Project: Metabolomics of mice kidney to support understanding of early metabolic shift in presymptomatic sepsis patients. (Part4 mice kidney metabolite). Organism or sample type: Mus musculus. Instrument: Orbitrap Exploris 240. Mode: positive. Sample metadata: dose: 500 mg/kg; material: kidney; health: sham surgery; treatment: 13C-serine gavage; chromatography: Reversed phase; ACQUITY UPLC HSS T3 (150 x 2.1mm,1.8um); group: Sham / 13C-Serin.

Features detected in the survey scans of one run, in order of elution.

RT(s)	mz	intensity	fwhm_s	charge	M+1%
308	271.075	1.8e5	4	-	-
308	267.098	1.8e5	3	-	-
308	331.234	1.3e5	3	-	-
308	117.959	8.8e5	14	-	-
308	430.230	1.4e5	3	-	-
308	225.121	1.3e5	3	-	-
309	89.060	1.1e6	4	1	4
309	280.129	4.8e5	3	-	-
309	320.170	4.0e5	3	-	-
309	173.078	2.6e5	4	-	-
309	187.144	2.2e5	3	-	-
309	332.170	2.2e5	3	-	-
309	133.086	2.0e5	4	-	-
309	246.145	2.0e5	3	-	-
309	168.123	2.0e5	4	-	-
309	409.220	1.4e5	4	-	-
309	239.103	9.8e4	2	-	-
310	346.091	3.3e5	3	-	-
310	241.118	3.2e5	3	-	-
310	258.145	2.7e5	3	-	-
310	240.134	2.6e5	3	-	-
310	264.873	1.6e5	26	-	-
310	265.182	1.3e5	3	-	-
310	296.124	1.1e5	3	-	-
310	245.113	1.0e5	3	-	-
310	118.086	1.0e6	48	-	-
311	275.075	7.5e5	3	-	-
311	499.288	4.3e5	3	1	29
311	293.113	3.0e5	3	1	16
311	444.260	2.9e5	3	2	54
311	90.055	2.9e5	3	-	-
311	291.049	2.1e5	2	-	-
311	114.055	1.7e5	4	-	-
311	159.028	1.5e5	3	-	-
311	276.155	1.5e5	3	-	-
311	298.137	1.1e5	2	-	-
312	334.690	9.8e5	3	2	30
312	243.183	7.8e5	3	2	28
312	253.118	5.1e5	3	-	-
312	485.359	3.5e5	3	-	-
312	236.128	3.1e5	9	1	12
312	487.299	2.3e5	3	-	-
312	271.093	1.2e5	3	-	-
313	99.044	8.8e5	4	-	-
313	400.201	3.5e5	3	2	36
313	71.049	1.4e5	4	-	-
313	244.191	6.8e5	3	-	-
313	556.309	4.7e5	3	-	-
313	555.252	3.1e5	3	-	-
313	276.144	1.8e5	4	-	-
313	262.645	1.6e5	3	-	-
314	208.133	1.1e6	6	1	14
314	310.140	5.7e5	3	-	-
314	163.123	9.5e4	3	-	-
315	86.096	7.0e5	3	-	-
315	211.105	6.8e5	3	-	-
315	183.113	1.4e5	3	-	-
315	389.251	1.2e5	4	-	-
315	69.033	6.2e5	3	-	-
315	144.065	5.8e5	3	-	-
315	160.076	5.1e5	3	-	-
315	288.144	3.7e5	3	-	-
315	152.057	2.9e5	4	-	-
316	241.116	6.9e5	3	-	-
316	120.065	6.3e5	3	-	-
316	201.123	2.7e5	3	-	-
316	283.129	2.5e5	3	-	-
316	260.160	1.8e5	2	-	-
317	455.748	3.1e5	3	2	57
317	165.031	2.5e5	8	-	-
317	283.176	1.3e5	4	-	-
317	334.186	1.0e5	3	-	-
318	260.197	1.2e6	3	1	12
318	245.100	4.9e5	6	-	-
318	359.240	3.3e5	3	1	14
318	240.102	2.2e5	2	-	-
318	235.111	7.8e5	4	1	10
318	253.118	2.8e5	3	-	-
318	346.197	2.0e5	3	-	-
319	72.081	1.1e6	3	1	4
319	365.128	3.5e5	3	-	-
319	239.137	2.2e5	3	-	-
319	533.235	1.4e5	3	-	-
319	87.044	1.3e5	6	-	-
319	201.073	1.1e5	3	-	-
320	302.196	5.6e5	3	-	-
320	320.175	1.8e5	3	-	-
320	192.138	9.0e5	5	1	13
320	323.039	2.9e5	3	-	-
320	133.049	1.6e5	3	-	-
320	262.165	1.1e5	3	-	-
320	146.154	9.9e4	3	-	-
320	122.096	9.6e4	8	-	-
321	345.225	2.1e5	3	-	-
321	297.108	1.4e5	3	-	-
321	311.124	1.1e5	3	-	-
322	235.658	6.4e5	3	2	27
322	201.123	6.1e5	3	-	-
322	279.134	3.7e5	3	-	-
322	294.145	3.7e5	3	-	-
